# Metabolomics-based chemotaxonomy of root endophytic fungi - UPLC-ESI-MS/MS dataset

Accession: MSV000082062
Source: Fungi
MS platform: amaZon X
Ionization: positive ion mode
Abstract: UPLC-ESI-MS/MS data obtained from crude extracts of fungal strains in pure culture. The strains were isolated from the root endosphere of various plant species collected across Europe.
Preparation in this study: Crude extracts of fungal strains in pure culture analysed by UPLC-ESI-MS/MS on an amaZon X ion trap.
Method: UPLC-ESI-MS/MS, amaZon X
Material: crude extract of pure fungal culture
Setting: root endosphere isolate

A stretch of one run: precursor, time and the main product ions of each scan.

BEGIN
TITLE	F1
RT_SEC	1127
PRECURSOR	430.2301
Ion m/z, I
191.7750, 6.6
239.9542, 16.8
240.9597, 6.3
267.9474, 6.6
291.9335, 6.8
292.9281, 5.8
307.9296, 6.7
309.9830, 100.0
311.0464, 10.2
337.9910, 7.4
351.7405, 5.6
384.0808, 5.7
384.9979, 12.1
387.2405, 7.4
392.9144, 5.9
401.6661, 17.6
401.9215, 6.1
402.1570, 16.1
402.8002, 12.2
403.4478, 22.8
404.4611, 6.2
405.2704, 5.5
405.7008, 6.9
406.2713, 5.6
407.4977, 5.3
408.3655, 6.7
410.1797, 6.2
421.8184, 5.6
END

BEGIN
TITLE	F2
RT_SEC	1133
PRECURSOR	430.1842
Ion m/z, I
183.8343, 4.0
191.8654, 6.4
225.9003, 9.8
226.2450, 4.3
308.0088, 9.0
309.9622, 100.0
310.9253, 9.6
312.9972, 8.1
366.0818, 10.0
383.9501, 29.3
385.0099, 13.3
392.0843, 5.6
394.0422, 9.6
397.9594, 6.8
399.7890, 8.3
401.8187, 7.0
403.1020, 7.3
403.9267, 6.2
404.2026, 7.3
406.1045, 6.4
412.0822, 16.1
413.1122, 4.4
424.6781, 6.6
END

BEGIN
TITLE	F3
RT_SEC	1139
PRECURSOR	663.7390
Ion m/z, I
336.0219, 4.0
439.0845, 4.2
495.1190, 38.8
496.1672, 23.3
551.2130, 80.9
552.1594, 43.3
607.2690, 100.0
608.3820, 29.1
648.3459, 7.5
END

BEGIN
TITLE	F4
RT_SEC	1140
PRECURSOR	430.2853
Ion m/z, I
253.8678, 4.4
254.9643, 6.1
303.1154, 4.5
308.0303, 10.6
309.9606, 100.0
310.9522, 10.3
311.2865, 8.1
313.2022, 7.6
314.2093, 5.6
337.9708, 7.8
365.0531, 6.9
365.8385, 9.1
383.9336, 11.0
384.1230, 6.3
384.9331, 19.9
397.8343, 4.5
401.9417, 18.7
402.1751, 8.3
402.7459, 4.7
403.2395, 15.6
403.7761, 26.7
404.1992, 4.8
404.4231, 6.9
404.9668, 5.0
408.6971, 6.0
411.9780, 18.8
412.1544, 4.9
413.1741, 11.0
END

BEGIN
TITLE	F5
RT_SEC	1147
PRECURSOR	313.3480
Ion m/z, I
109.1031, 100.0
112.9579, 8.2
123.0144, 52.0
130.9567, 6.7
137.0167, 26.8
163.1156, 23.1
165.1780, 16.6
237.9585, 7.2
239.1052, 27.4
257.0905, 38.4
296.7699, 5.5
END

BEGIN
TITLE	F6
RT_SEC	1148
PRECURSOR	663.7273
Ion m/z, I
495.1198, 52.9
496.0294, 8.7
551.1759, 79.4
552.1508, 30.0
607.2854, 100.0
608.0113, 7.5
608.2759, 24.7
608.4473, 4.2
608.7070, 5.5
END

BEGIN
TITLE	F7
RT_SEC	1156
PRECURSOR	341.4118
Ion m/z, I
103.0530, 20.7
109.0436, 48.8
111.1336, 11.9
112.0790, 7.5
113.0205, 10.9
120.8658, 18.7
123.0820, 100.0
124.9695, 6.7
132.8969, 34.2
135.0838, 33.9
135.9854, 4.9
137.0352, 84.7
157.0756, 19.6
162.9857, 4.1
167.0800, 6.5
168.0203, 10.8
173.0180, 29.3
177.0202, 10.5
187.0178, 5.0
191.0841, 15.2
265.0844, 18.7
266.9594, 29.3
285.2584, 60.5
321.1476, 8.9
323.1456, 7.4
END

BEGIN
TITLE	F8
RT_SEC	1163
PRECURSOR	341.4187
Ion m/z, I
109.0354, 93.9
110.9897, 12.3
121.1139, 9.8
123.0241, 66.4
137.0842, 53.5
150.9602, 36.5
163.1422, 4.3
189.0535, 26.3
192.9903, 20.0
229.2041, 6.8
233.9238, 5.0
237.0213, 20.4
247.1472, 16.1
264.9017, 33.6
266.9594, 96.2
270.9904, 38.8
273.8344, 41.7
285.0341, 100.0
285.3107, 14.5
322.2401, 23.2
323.2215, 40.9
END

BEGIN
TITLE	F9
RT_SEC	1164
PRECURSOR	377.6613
Ion m/z, I
131.0158, 20.1
135.0474, 28.0
157.0684, 17.7
158.0201, 5.5
159.0181, 100.0
159.9281, 36.4
171.0060, 68.1
172.0846, 17.0
178.1457, 5.7
183.0216, 12.5
185.1164, 35.9
193.0531, 7.0
197.0137, 7.9
211.0844, 10.7
224.0529, 10.2
251.0816, 31.4
251.9906, 56.1
253.0056, 25.7
254.2080, 6.6
278.0842, 18.7
293.0209, 7.0
294.1765, 10.2
304.9588, 7.8
306.0843, 18.1
321.9887, 5.2
337.0206, 9.1
361.1149, 6.2
END
